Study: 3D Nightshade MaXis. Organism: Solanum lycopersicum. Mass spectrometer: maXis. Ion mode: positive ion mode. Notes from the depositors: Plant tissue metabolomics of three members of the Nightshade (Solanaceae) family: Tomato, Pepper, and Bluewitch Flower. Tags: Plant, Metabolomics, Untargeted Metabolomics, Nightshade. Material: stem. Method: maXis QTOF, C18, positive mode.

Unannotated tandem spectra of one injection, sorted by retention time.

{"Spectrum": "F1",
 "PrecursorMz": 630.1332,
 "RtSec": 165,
 "moz": [505.0557,503.0450,487.0793,485.0356,401.0112,395.0239,378.0247,377.0184,359.0081,340.9954,334.0602,332.1017,331.0999,325.0284,324.0267,304.0535,303.0495,219.0170,201.0079,143.0024,129.0546,98.9764],
 "I": [101,240,80,90,87,189,166,493,194,146,140,91,762,176,171,141,999,114,261,79,107,101]}

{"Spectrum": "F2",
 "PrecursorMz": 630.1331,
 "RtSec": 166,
 "moz": [521.0612,503.0410,487.0880,485.0350,419.0314,401.0174,395.0304,377.0210,365.0701,359.0117,347.0630,340.9979,334.0634,332.0974,331.0992,325.0321,324.0257,304.0563,303.0503,229.0392,219.0157,201.0089,185.0162,158.9987,129.0566],
 "I": [92,228,136,139,142,131,96,286,100,90,129,131,195,90,914,286,194,145,999,108,149,140,87,136,168]}

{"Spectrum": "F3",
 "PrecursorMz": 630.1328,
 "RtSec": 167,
 "moz": [503.0469,487.0782,485.0395,476.0808,433.0417,427.0383,419.0309,401.0182,395.0254,378.0156,377.0170,359.0073,347.0655,340.9993,334.0578,332.0982,331.0992,325.0288,324.0212,304.0554,303.0483,245.0292,219.0180,203.0205,201.0078,170.9977,158.9949,143.0030,129.0540],
 "I": [125,65,102,165,74,59,105,188,114,65,279,72,143,94,150,91,557,125,268,156,999,60,145,94,183,99,95,120,66]}

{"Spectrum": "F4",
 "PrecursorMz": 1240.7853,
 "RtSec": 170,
 "moz": [951.1470,650.1166,649.1036,634.1441,633.1403,631.0916,419.0263,332.1059,331.0994,305.0531,304.0536,303.0496,219.0171,129.0575],
 "I": [53,50,72,240,999,50,38,63,220,51,71,266,36,46]}

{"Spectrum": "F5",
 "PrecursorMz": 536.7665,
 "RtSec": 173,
 "moz": [536.7708,529.2653,528.7546,528.2618,527.7615,527.2584,526.7549,461.2363,458.7150,458.2097,457.7066,457.2043,456.6970,456.1931,435.2733,414.3359,273.2196,253.1959,163.0624,162.1352,161.1314,145.1007,145.0494,112.0805,107.0877],
 "I": [139,61,94,228,446,376,452,60,76,113,444,999,152,216,67,79,105,69,162,65,188,67,128,57,60]}

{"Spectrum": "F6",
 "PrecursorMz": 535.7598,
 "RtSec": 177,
 "moz": [535.7601,529.2755,528.7668,528.2617,527.7609,527.2562,526.7550,479.1334,461.7390,460.7339,458.2097,457.7092,457.2030,456.6985,456.1981,446.2265,435.2694,414.3322,413.3230,412.3207,271.2049,253.1945,167.0701,163.0622,161.1333,157.0991,147.1171,145.0502,137.0635,127.0449,112.0772,97.0305],
 "I": [106,40,147,375,654,566,999,53,32,48,67,152,273,29,147,28,28,53,46,103,30,46,60,57,90,53,42,109,56,31,76,30]}

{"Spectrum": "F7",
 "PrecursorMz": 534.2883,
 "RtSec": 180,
 "moz": [529.2653,528.7667,528.2642,527.7625,527.2548,526.7552,461.7460,458.2080,457.7055,457.2047,456.1959,432.3455,415.3383,414.3355,255.2102,167.0723,163.0607,161.1337,145.0499,133.0512,112.0762],
 "I": [23,84,411,999,42,70,25,29,77,206,73,20,42,124,25,42,29,47,60,33,58]}

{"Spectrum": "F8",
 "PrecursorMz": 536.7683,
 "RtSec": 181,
 "moz": [536.7679,529.2668,528.7648,528.2638,527.7629,458.2086,457.7061,457.2048,415.3378,414.3343,255.2104,163.0624,161.1338,145.0512,112.0772],
 "I": [29,47,182,458,999,43,95,183,24,75,27,34,40,46,58]}

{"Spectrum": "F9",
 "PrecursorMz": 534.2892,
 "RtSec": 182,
 "moz": [529.2656,528.7625,528.2628,527.7625,526.7519,461.7423,458.2094,457.7060,457.2057,435.2729,432.3462,415.3376,414.3351,273.2195,255.2115,241.0711,163.0605,161.1336,147.1196,145.0503,133.0500,127.0396,115.0402,112.0777],
 "I": [36,119,501,999,26,24,52,206,458,21,79,54,132,25,64,26,42,90,21,84,26,24,31,42]}

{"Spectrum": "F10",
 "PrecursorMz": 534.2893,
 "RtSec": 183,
 "moz": [529.2668,528.7640,528.2637,527.7613,527.2529,526.7514,519.2509,518.7607,479.1341,462.2417,458.2075,457.7051,457.2046,456.7038,456.1948,436.2740,435.2690,433.3487,432.3455,415.3354,414.3373,273.2241,255.2110,163.1120,163.0612,161.1331,149.0975,147.1180,145.0501,133.0511,127.0409,115.0399,112.0784,107.0877,97.0279],
 "I": [52,113,389,841,36,57,28,23,32,25,106,318,999,24,56,27,56,35,80,37,155,32,112,23,61,134,43,44,82,36,31,47,32,26,31]}

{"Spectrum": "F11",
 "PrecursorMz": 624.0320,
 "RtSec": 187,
 "moz": [622.0287,558.0139,540.0047,477.9880,475.9940,455.9852,393.9698],
 "I": [999,40,119,47,31,29,35]}

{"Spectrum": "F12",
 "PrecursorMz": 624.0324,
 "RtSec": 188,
 "moz": [624.0322,622.0283,558.0146,540.0048,477.9882,475.9920,455.9859,393.9704],
 "I": [22,999,43,122,52,41,35,40]}

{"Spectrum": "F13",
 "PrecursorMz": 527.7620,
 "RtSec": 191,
 "moz": [527.7622,520.7662,520.2632,519.7684,518.7562,479.1307,462.7384,457.7055,457.2062,416.3496,414.3369,255.2068,177.0537,145.0514],
 "I": [999,162,229,189,163,132,151,145,594,250,141,154,121,219]}

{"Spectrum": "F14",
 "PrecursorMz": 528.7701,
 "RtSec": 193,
 "moz": [528.7699,521.2720,520.7631,520.2617,519.7635,479.1354,463.2520,462.7499,458.2088,457.7054,457.2047,426.3358,418.3643,417.3569,416.3494,414.3259,339.1170,319.1017,295.1041,273.2217,255.2110,163.0635,162.1343,161.1339,145.0504,133.0502,127.0384,126.1293,115.0402,114.0926,107.0848,97.0289],
 "I": [999,16,50,36,78,19,22,34,23,47,112,17,20,36,116,15,13,14,13,16,50,13,16,49,36,13,16,13,13,16,14,17]}

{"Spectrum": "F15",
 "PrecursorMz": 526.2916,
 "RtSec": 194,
 "moz": [520.7649,520.2585,519.7619,479.1369,458.2118,457.7042,457.2027,429.3610,428.3511,417.3557,416.3523,295.1017,259.0862,255.2143,163.0590,161.1342,147.1178,145.0502,127.0380],
 "I": [250,446,432,282,328,518,999,278,537,308,571,314,326,518,340,331,372,590,368]}

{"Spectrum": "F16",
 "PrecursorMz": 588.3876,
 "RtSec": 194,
 "moz": [588.3846,586.3696,572.3929,571.3792,570.3756,569.3686,568.3611,558.0182,271.2025,255.2106,254.2079,253.1951,159.1165,138.1286,136.1125],
 "I": [999,84,69,103,146,64,78,79,54,64,49,76,53,49,78]}

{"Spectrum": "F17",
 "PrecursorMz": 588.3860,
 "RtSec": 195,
 "moz": [588.3859,586.3694,586.0408,572.3876,570.3716,569.3627,568.3618,255.2109,137.1152,136.1139,134.0972],
 "I": [999,372,124,369,339,124,310,136,154,157,312]}

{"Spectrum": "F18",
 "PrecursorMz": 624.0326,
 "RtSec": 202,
 "moz": [624.0314,622.0289,558.0158,540.0042,477.9878,475.9920,455.9883,415.9725,393.9688],
 "I": [23,999,44,120,48,34,33,21,32]}

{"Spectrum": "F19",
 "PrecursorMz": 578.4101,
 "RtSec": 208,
 "moz": [578.4114,576.3893,562.3992,561.3979,560.3963,436.2776,435.2746,416.3518,398.3421,381.3164,274.2260,273.2227,257.2201,256.2156,255.2133,173.1337,162.1375,161.1347,159.1181,147.1188,145.1029,145.0517,144.1393,135.1181,133.1032,127.1132,127.0405,126.1296,124.1140,121.1024,114.0934,107.0870,97.0305],
 "I": [999,30,32,176,483,56,205,15,21,12,18,91,13,141,587,27,21,190,36,78,36,23,15,19,20,13,16,54,28,14,87,17,16]}

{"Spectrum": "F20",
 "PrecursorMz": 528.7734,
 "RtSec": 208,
 "moz": [528.7751,521.2677,520.7649,520.2664,519.7665,479.1360,463.2506,462.7509,458.3611,458.2099,457.7076,457.2068,453.7436,447.7439,417.3548,416.3531,398.3419,358.8410,358.1729,329.0825,308.0760,273.2223,256.2152,255.2121,163.0616,161.1340,147.1175,145.0512,133.0507,127.0410,126.1292,124.1140,115.0408,114.0935,97.0301],
 "I": [999,11,39,98,127,14,13,21,9,23,66,144,11,11,39,109,9,17,47,10,7,12,8,31,14,37,12,35,7,14,18,7,12,9,11]}

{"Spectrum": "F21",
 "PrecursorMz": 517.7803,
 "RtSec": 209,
 "moz": [418.3596,417.3564,416.3533,295.1023,273.2223,259.0813,256.2144,255.2120,241.0706,163.0616,161.1335,145.0511,133.0511,127.0406,115.0405,97.0303],
 "I": [33,249,999,32,39,27,22,87,28,104,34,149,34,55,60,39]}

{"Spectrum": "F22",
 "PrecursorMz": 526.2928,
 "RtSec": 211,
 "moz": [521.2650,520.7642,520.2649,519.7657,479.1367,463.2523,462.7519,458.2080,457.7073,457.2062,453.7438,448.2462,447.7441,435.2727,418.3591,417.3553,416.3528,358.1703,329.0829,295.1034,273.2226,255.2115,241.0724,163.0606,161.1334,159.1185,147.1189,145.0510,133.0507,127.0407,126.1297,124.1147,115.0402,114.0932,107.0866,97.0305],
 "I": [38,150,473,763,90,76,119,76,375,999,59,38,66,67,38,220,838,124,44,37,56,218,43,139,253,37,60,305,62,108,81,53,128,97,43,69]}

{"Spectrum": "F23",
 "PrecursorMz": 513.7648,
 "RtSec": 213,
 "moz": [513.7656,505.7605,505.2509,504.7628,449.1256,443.2094,442.6985,442.1964,417.3533,416.3517,414.3345,255.2117,185.0431,163.0600,161.1339,145.0505,133.0480,115.0402],
 "I": [999,60,86,144,53,49,95,116,74,837,73,106,44,57,47,65,66,65]}

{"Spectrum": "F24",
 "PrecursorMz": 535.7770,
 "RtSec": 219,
 "moz": [535.7774,527.7587,527.2745,526.7715,479.1316,457.7066,457.2039,431.3685,430.3643,255.2062,161.1335,145.0515,140.1454,138.1272,97.0310],
 "I": [999,23,51,110,27,49,87,44,59,21,38,31,29,21,25]}

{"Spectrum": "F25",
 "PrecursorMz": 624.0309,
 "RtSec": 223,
 "moz": [624.0312,622.0288,558.0167,541.0074,540.0051,477.9890,475.9912,455.9866,415.9722,413.9756,393.9704,331.9539],
 "I": [24,999,51,20,137,51,35,28,23,25,38,28]}

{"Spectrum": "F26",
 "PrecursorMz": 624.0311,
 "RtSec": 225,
 "moz": [624.0286,622.0289,558.0158,541.0083,540.0044,477.9873,475.9933,455.9856,413.9774,393.9716],
 "I": [22,999,35,22,124,53,30,36,23,31]}

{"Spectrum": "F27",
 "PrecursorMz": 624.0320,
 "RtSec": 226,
 "moz": [622.0286,558.0151,540.0044,477.9887,475.9940,455.9863,393.9688],
 "I": [999,39,118,59,32,29,35]}

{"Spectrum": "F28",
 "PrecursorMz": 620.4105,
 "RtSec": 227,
 "moz": [559.0152,558.0139,541.0069,540.0051,519.9997,494.0032,478.9881,477.9889,475.9916,457.9852,455.9864,416.9594,415.9709,413.9779,411.9813,395.9666,393.9706,391.9749,373.9648,371.9669,353.9549,352.9429,351.9617,336.9508,331.9545,311.9473,309.9493,292.9228,291.9399,290.9270,289.9434,287.9491,274.9307,269.9369,227.9279,125.9918],
 "I": [90,323,100,999,39,45,54,406,326,85,246,61,199,188,41,67,343,43,49,37,46,56,94,41,183,61,66,42,56,78,96,50,57,71,38,70]}

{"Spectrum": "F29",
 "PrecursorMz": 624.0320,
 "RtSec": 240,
 "moz": [622.0287,558.0144,540.0051,477.9883,475.9913,455.9868,415.9725,393.9698,331.9533],
 "I": [999,51,131,59,37,28,22,37,22]}

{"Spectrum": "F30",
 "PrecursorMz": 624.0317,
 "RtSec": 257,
 "moz": [622.0284,558.0158,540.0050,477.9886,475.9938,455.9860,415.9717,413.9766,393.9696],
 "I": [999,44,101,50,30,24,25,26,37]}
